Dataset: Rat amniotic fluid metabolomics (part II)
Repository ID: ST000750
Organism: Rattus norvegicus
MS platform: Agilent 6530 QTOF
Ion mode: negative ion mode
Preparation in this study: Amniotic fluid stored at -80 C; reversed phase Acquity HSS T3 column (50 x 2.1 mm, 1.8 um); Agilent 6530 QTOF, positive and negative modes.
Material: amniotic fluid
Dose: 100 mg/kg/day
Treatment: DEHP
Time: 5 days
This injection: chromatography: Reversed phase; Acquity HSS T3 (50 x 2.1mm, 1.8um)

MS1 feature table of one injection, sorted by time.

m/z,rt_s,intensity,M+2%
486.204,1377,1.0e3,-
482.187,1377,9.6e2,-
461.218,1377,3.9e3,-
469.166,1377,3.6e3,-
481.191,1377,2.4e3,-
385.189,1377,1.7e3,-
450.163,1377,1.4e3,-
665.530,1377,1.3e3,-
812.481,1377,1.0e3,-
474.203,1378,1.6e3,-
828.461,1378,1.1e3,-
477.301,1378,3.9e3,-
445.207,1378,3.0e3,-
513.276,1378,2.8e3,-
518.154,1379,3.0e3,-
816.440,1379,2.3e3,91
580.148,1379,1.0e3,-
505.180,1379,1.0e3,-
504.171,1379,2.6e3,-
826.470,1379,1.9e3,64
299.258,1379,1.3e3,-
316.947,1379,1.0e3,-
337.236,1380,3.6e3,-
417.181,1380,2.4e3,-
369.167,1380,1.6e3,-
442.199,1380,1.6e3,-
467.195,1380,1.5e3,-
474.209,1380,1.4e3,-
395.128,1380,1.3e3,-
398.180,1380,1.2e3,-
205.840,1380,1.0e3,-
207.923,1380,9.4e2,-
473.364,1380,1.0e3,-
535.179,1380,1.0e3,-
419.173,1380,9.4e2,-
512.202,1381,2.6e3,47
508.123,1381,2.4e3,-
491.363,1381,1.8e3,-
174.870,1381,1.0e3,-
506.135,1381,2.1e3,-
375.251,1381,1.3e3,-
503.175,1381,1.3e3,-
516.156,1382,4.5e3,-
138.896,1382,1.7e3,-
184.897,1382,1.1e3,-
129.937,1383,3.2e3,-
119.908,1383,2.9e3,-
159.946,1383,1.5e3,-
311.324,1383,1.2e3,-
182.900,1383,1.7e3,-
115.954,1383,1.4e3,-
414.888,1383,1.1e3,-
138.893,1384,2.1e3,-
419.322,1384,1.0e3,-
238.931,1384,9.9e2,-
163.898,1384,3.4e3,-
295.264,1384,1.6e3,-
395.259,1384,1.3e3,-
505.209,1384,1.1e3,-
495.184,1384,1.1e3,-
425.268,1385,2.9e3,-
117.929,1385,1.8e3,-
203.886,1385,1.6e3,-
148.933,1385,1.3e3,-
130.877,1385,1.1e3,-
205.840,1385,2.7e3,-
201.888,1385,2.3e3,-
440.889,1385,1.6e3,-
194.924,1385,1.4e3,-
218.958,1385,9.7e2,-
102.933,1386,2.8e3,-
310.930,1386,2.2e3,-
128.880,1386,1.5e3,-
207.836,1386,2.5e3,-
227.201,1386,2.4e3,-
379.156,1387,2.9e3,-
102.954,1387,2.3e3,-
378.917,1387,2.1e3,-
372.900,1387,1.6e3,-
184.898,1387,1.0e3,-
304.914,1387,2.1e3,-
378.920,1387,1.8e3,-
171.138,1387,1.7e3,-
508.875,1387,1.2e3,-
209.833,1387,9.8e2,-
369.245,1388,1.6e3,-
172.870,1388,1.4e3,-
102.945,1388,3.0e3,-
911.567,1388,1.2e3,-
352.919,1389,1.1e3,-
306.918,1389,1.0e3,-
671.458,1390,3.8e3,-
482.211,1390,2.2e3,-
539.169,1390,1.2e3,-
409.138,1390,4.3e3,-
446.190,1390,3.9e3,42
330.272,1390,3.6e3,-
313.170,1390,2.8e3,-
709.454,1390,2.5e3,32
437.198,1390,2.4e3,-
422.227,1390,2.2e3,-
400.182,1390,2.0e3,-
696.490,1390,1.9e3,-
450.184,1390,1.9e3,-
781.447,1390,1.5e3,53
477.196,1390,1.5e3,-
913.584,1390,1.3e3,-
438.196,1390,1.3e3,-
420.161,1390,1.3e3,-
932.750,1390,1.1e3,-
805.431,1390,1.1e3,-
461.166,1390,1.0e3,-
462.167,1390,9.5e2,-
440.155,1391,4.7e3,-
957.743,1391,4.5e3,24
889.754,1391,3.8e3,-
666.453,1391,3.7e3,26
442.155,1391,3.6e3,-
907.727,1391,3.6e3,50
409.208,1391,3.3e3,-
399.189,1391,2.9e3,-
418.157,1391,2.8e3,-
381.195,1391,2.7e3,-
725.490,1391,2.4e3,-
498.140,1391,2.1e3,-
567.535,1391,2.1e3,-
398.216,1391,1.9e3,-
895.770,1391,1.9e3,-
382.192,1391,1.9e3,-
193.857,1391,1.8e3,-
444.118,1391,1.7e3,-
708.463,1391,1.7e3,-
647.474,1391,1.6e3,-
191.861,1391,1.6e3,-
446.105,1391,1.5e3,-
542.166,1391,1.4e3,-
648.470,1391,1.4e3,-
963.758,1391,1.2e3,-
715.464,1391,1.1e3,-
738.449,1391,1.0e3,-
436.202,1391,1.0e3,-
684.460,1391,9.8e2,-
947.714,1391,9.7e2,-
787.462,1391,2.7e3,-
460.172,1391,2.2e3,-
499.175,1391,2.0e3,-
777.436,1391,1.2e3,-
737.447,1391,1.2e3,-
153.869,1391,1.0e3,-
451.179,1391,9.8e2,-
487.226,1392,2.8e3,-
415.132,1392,2.6e3,-
470.197,1392,2.4e3,-
471.188,1392,2.3e3,-
543.179,1392,2.3e3,-
672.460,1392,1.6e3,-
663.428,1392,1.4e3,-
855.451,1392,1.3e3,-
917.422,1392,1.1e3,-
849.432,1392,1.1e3,-
933.751,1392,1.0e3,-
755.418,1392,9.7e2,-
549.197,1392,3.3e3,-
379.262,1392,2.4e3,-
393.271,1392,2.3e3,-
617.187,1392,2.1e3,-
611.167,1392,2.0e3,-
517.149,1392,1.9e3,-
509.112,1392,1.1e3,-
449.313,1392,1.0e3,-
501.181,1392,9.8e2,-
519.141,1392,9.5e2,-
711.176,1393,1.8e3,-
679.157,1393,1.3e3,-
653.156,1393,1.0e3,-
747.138,1393,9.8e2,-
481.329,1393,2.0e3,51
283.109,1394,4.4e3,-
583.255,1394,2.4e3,-
643.275,1394,1.8e3,-
369.239,1394,1.4e3,-
277.182,1394,9.5e2,-
110.975,1394,1.2e3,-
207.925,1394,1.1e3,-
231.932,1394,1.1e3,-
102.941,1395,2.7e3,-
159.947,1395,1.4e3,-
427.281,1395,1.3e3,-
507.226,1395,1.1e3,-
395.271,1395,2.8e3,-
497.197,1395,1.0e3,-
409.305,1395,1.0e3,-
499.190,1395,1.0e3,-
377.271,1396,9.5e2,-
379.271,1396,1.9e3,-
459.219,1397,1.1e3,-
148.933,1397,9.8e2,-
102.946,1398,2.7e3,-
530.171,1398,1.2e3,-
316.944,1398,9.3e2,-
